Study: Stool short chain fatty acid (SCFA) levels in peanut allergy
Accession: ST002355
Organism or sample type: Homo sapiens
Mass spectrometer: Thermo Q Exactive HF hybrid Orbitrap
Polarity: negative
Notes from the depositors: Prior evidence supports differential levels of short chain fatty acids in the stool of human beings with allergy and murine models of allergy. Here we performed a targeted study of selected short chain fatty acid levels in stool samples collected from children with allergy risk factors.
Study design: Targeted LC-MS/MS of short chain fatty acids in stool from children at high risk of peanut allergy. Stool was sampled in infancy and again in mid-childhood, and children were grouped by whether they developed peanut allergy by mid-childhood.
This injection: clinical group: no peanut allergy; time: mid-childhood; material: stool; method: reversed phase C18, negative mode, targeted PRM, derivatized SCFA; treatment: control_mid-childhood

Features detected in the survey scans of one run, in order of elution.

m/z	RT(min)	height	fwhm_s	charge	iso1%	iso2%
456.1901	7.35	8.8e3	3	-	-	-
166.9421	7.35	7.0e3	9	-	-	-
198.9217	7.35	7.0e3	19	-	-	-
224.9120	7.36	1.2e4	29	-	-	-
162.8922	7.36	1.2e4	57	-	-	-
165.9294	7.36	7.3e3	42	-	-	-
295.8812	7.36	7.0e3	13	-	-	-
447.9086	7.36	6.3e3	3	-	-	-
204.9657	7.36	7.3e3	11	-	-	-
425.1674	7.36	6.9e3	2	-	-	-
373.1684	7.36	6.3e3	10	-	-	-
273.1339	7.37	8.2e3	22	-	-	-
337.8884	7.37	7.1e3	25	-	-	-
410.1366	7.37	7.6e3	3	-	-	-
171.9399	7.37	6.9e3	4	-	-	-
364.1313	7.38	2.6e4	4	-	-	-
245.1388	7.38	1.0e4	10	-	-	-
395.0320	7.38	8.6e3	3	-	-	-
210.9827	7.38	7.6e3	40	-	-	-
300.0987	7.38	7.3e3	25	-	-	-
393.0345	7.39	1.1e4	4	-	-	-
173.0444	7.39	6.5e3	4	-	-	-
233.0673	7.40	1.5e4	3	-	-	-
219.8446	7.40	6.2e3	6	-	-	-
174.9962	7.40	1.6e4	2	-	-	-
285.1161	7.40	8.8e3	6	-	-	-
209.9181	7.40	8.0e3	31	-	-	-
340.0213	7.41	1.3e4	4	-	-	-
197.8070	7.41	7.1e3	1	-	-	-
356.1206	7.41	2.2e4	3	-	-	-
426.8475	7.41	7.8e3	42	-	-	-
180.0403	7.41	7.2e3	18	-	-	-
329.1015	7.42	1.2e4	3	-	-	-
160.9139	7.43	1.2e4	1	-	-	-
176.8161	7.43	6.7e3	5	-	-	-
227.0529	7.43	6.3e3	6	-	-	-
236.1033	7.43	6.2e3	5	-	-	-
368.9186	7.43	6.6e3	4	-	-	-
310.1038	7.44	6.6e3	2	-	-	-
327.9733	7.44	9.7e3	37	-	-	-
237.8969	7.44	7.5e3	37	-	-	-
198.0783	7.44	6.8e3	14	-	-	-
191.0266	7.44	6.3e3	2	-	-	-
337.8883	7.44	6.2e3	8	-	-	-
165.8931	7.45	1.3e4	41	-	-	-
328.1159	7.45	9.9e3	2	-	-	-
160.8408	7.45	1.3e4	65	-	-	-
257.8185	7.45	1.3e4	64	-	-	-
388.0926	7.46	2.4e4	3	-	-	-
259.1182	7.46	2.2e4	19	-	-	-
166.0133	7.46	1.2e4	4	-	-	-
183.9134	7.46	8.3e3	13	-	-	-
284.8856	7.46	7.3e3	28	-	-	-
178.0246	7.46	2.3e4	3	-	-	-
361.0737	7.46	1.4e4	3	-	-	-
365.1598	7.46	1.3e4	6	-	-	-
174.0009	7.46	9.1e3	64	-	-	-
171.9398	7.46	7.8e3	2	-	-	-
160.9141	7.47	1.3e4	3	-	-	-
389.1789	7.47	9.5e3	20	-	-	-
189.0758	7.47	7.0e3	13	-	-	-
383.1818	7.47	9.6e3	2	-	-	-
387.1478	7.47	8.0e3	61	-	-	-
219.8618	7.47	7.5e3	41	-	-	-
160.9342	7.47	6.6e3	11	-	-	-
169.8325	7.48	8.3e3	32	-	-	-
162.0184	7.49	9.4e3	8	-	-	-
373.1684	7.49	6.2e3	4	-	-	-
269.0484	7.50	6.9e3	5	-	-	-
369.8603	7.50	6.8e3	11	-	-	-
283.1004	7.50	1.6e4	15	-	-	-
352.9115	7.50	7.4e3	32	-	-	-
420.8405	7.51	1.1e4	69	-	-	-
197.9221	7.51	7.6e3	32	-	-	-
444.8904	7.51	7.3e3	16	-	-	-
160.9140	7.51	1.6e4	2	-	-	-
343.8930	7.51	6.6e3	4	-	-	-
217.1073	7.51	6.3e3	10	-	-	-
319.1656	7.52	1.2e4	3	-	-	-
324.9419	7.52	7.2e3	5	-	-	-
286.0828	7.53	1.9e4	3	-	-	-
160.9140	7.53	1.2e4	2	-	-	-
437.8478	7.53	8.1e3	54	-	-	-
197.0808	7.53	7.6e3	21	-	-	-
285.0506	7.53	6.3e3	3	-	-	-
295.8811	7.53	6.1e3	7	-	-	-
167.8355	7.53	9.6e3	62	-	-	-
168.9476	7.53	6.7e3	5	-	-	-
411.8541	7.54	7.4e3	16	-	-	-
339.9079	7.54	1.0e4	40	-	-	-
242.8743	7.54	8.8e3	9	-	-	-
196.0241	7.55	7.5e3	4	-	-	-
208.0354	7.55	1.6e4	3	-	-	-
345.8635	7.55	6.9e3	5	-	-	-
271.1350	7.55	6.4e3	2	-	-	-
175.0600	7.55	6.4e3	17	-	-	-
285.1338	7.55	6.2e3	14	-	-	-
174.9140	7.56	1.6e4	12	-	-	-
376.1669	7.58	1.4e4	3	-	-	-
383.1818	7.58	1.0e4	2	-	-	-
396.1306	7.58	9.0e3	2	-	-	-
154.9452	7.58	7.3e3	11	-	-	-
398.8859	7.59	7.1e3	26	-	-	-
168.9478	7.59	7.0e3	10	-	-	-
385.9382	7.59	7.2e3	32	-	-	-
160.9140	7.60	1.3e4	3	-	-	-
385.1322	7.60	6.8e3	20	-	-	-
419.0951	7.60	6.5e3	1	-	-	-
255.1232	7.60	6.3e3	10	-	-	-
393.8930	7.60	6.2e3	4	-	-	-
240.0441	7.61	1.2e4	3	-	-	-
174.9961	7.62	1.6e4	14	-	-	-
171.1015	7.62	1.3e4	33	-	-	-
342.1455	7.62	6.4e3	6	-	-	-
266.0778	7.63	8.7e3	3	-	-	-
328.1300	7.63	7.0e3	10	-	-	-
189.8696	7.63	6.3e3	9	-	-	-
196.9209	7.64	6.6e3	41	-	-	-
388.8905	7.65	1.1e4	66	-	-	-
350.9230	7.65	6.9e3	36	-	-	-
283.1181	7.65	6.8e3	17	-	-	-
180.9288	7.65	1.0e4	15	-	-	-
190.9462	7.65	9.1e3	62	-	-	-
236.0954	7.66	9.2e3	4	-	-	-
366.9300	7.66	7.2e3	15	-	-	-
173.0444	7.66	6.7e3	3	-	-	-
213.0371	7.66	7.0e3	4	-	-	-
164.0453	7.66	6.2e3	21	-	-	-
289.0924	7.67	1.7e4	15	-	-	-
227.0529	7.67	6.2e3	10	-	-	-
274.9597	7.67	6.1e3	7	-	-	-
324.9419	7.68	7.1e3	4	-	-	-
263.8888	7.68	6.6e3	20	-	-	-
216.9276	7.69	6.3e3	10	-	-	-
189.1121	7.69	7.5e3	22	-	-	-
222.0512	7.71	9.7e3	4	-	-	-
459.8836	7.71	6.9e3	3	-	-	-
241.0382	7.72	1.4e4	2	-	-	-
311.1495	7.72	1.2e4	6	-	-	-
209.9180	7.72	7.5e3	26	-	-	-
255.1232	7.72	6.4e3	2	-	-	-
287.0439	7.72	1.6e4	3	-	-	-
223.0275	7.73	9.5e3	3	-	-	-
209.0785	7.73	6.7e3	2	-	-	-
183.9135	7.73	6.3e3	8	-	-	-
283.0679	7.74	8.7e3	4	-	-	-
156.0653	7.74	7.2e3	19	-	-	-
266.0778	7.74	2.2e4	4	-	-	-
209.0116	7.74	6.4e3	20	-	-	-
318.9515	7.74	6.3e3	9	-	-	-
238.8892	7.74	6.1e3	4	-	-	-
160.9140	7.75	1.5e4	2	-	-	-
154.0133	7.75	6.4e3	2	-	-	-
228.9933	7.75	1.6e4	61	-	-	-
160.9342	7.75	8.0e3	26	-	-	-
189.8696	7.75	7.9e3	6	-	-	-
344.1248	7.76	9.5e3	23	-	-	-
288.9140	7.76	8.1e3	36	-	-	-
434.1926	7.76	1.0e4	3	-	-	-
181.9308	7.76	6.8e3	28	-	-	-
259.0131	7.77	6.4e3	6	-	-	-
182.9874	7.77	1.9e4	55	-	-	-
400.9087	7.77	8.9e3	30	-	-	-
207.9177	7.77	6.3e3	21	-	-	-
411.8929	7.78	8.6e3	66	-	-	-
365.8883	7.78	9.3e3	40	-	-	-
237.8969	7.79	6.9e3	26	-	-	-
373.9044	7.79	7.5e3	25	-	-	-
257.1389	7.80	1.6e4	27	-	-	-
312.8845	7.80	6.3e3	18	-	-	-
180.0403	7.80	6.2e3	5	-	-	-
347.0661	7.80	2.3e4	3	-	-	-
320.8902	7.80	1.3e4	45	-	-	-
320.0470	7.80	1.2e4	2	-	-	-
242.8745	7.81	9.7e3	7	-	-	-
171.9398	7.81	6.2e3	9	-	-	-
365.1770	7.81	2.2e4	3	-	-	-
297.0796	7.81	2.1e4	14	-	-	-
338.1583	7.81	1.5e4	3	-	-	-
352.0579	7.81	1.0e4	2	-	-	-
329.1059	7.82	2.5e4	8	-	-	-
301.1752	7.82	1.2e4	3	-	-	-
462.8785	7.82	6.7e3	2	-	-	-
290.0722	7.82	1.7e4	3	-	-	-
370.1688	7.82	1.0e4	2	-	-	-
299.1488	7.82	9.5e3	46	-	-	-
377.8663	7.82	7.7e3	17	-	-	-
264.9279	7.82	6.5e3	2	-	-	-
388.0733	7.82	1.2e4	2	-	-	-
229.1437	7.82	1.2e4	20	-	-	-
366.0912	7.82	7.1e3	1	-	-	-
170.8697	7.82	6.5e3	12	-	-	-
194.9454	7.82	6.4e3	6	-	-	-
189.8695	7.82	6.2e3	3	-	-	-
351.9005	7.82	6.2e3	13	-	-	-
350.9867	7.83	1.6e4	3	-	-	-
253.0954	7.83	9.7e3	3	-	-	-
241.1075	7.83	9.0e3	17	-	-	-
348.9890	7.83	2.3e4	3	-	-	-
321.1198	7.83	1.5e4	2	-	-	-
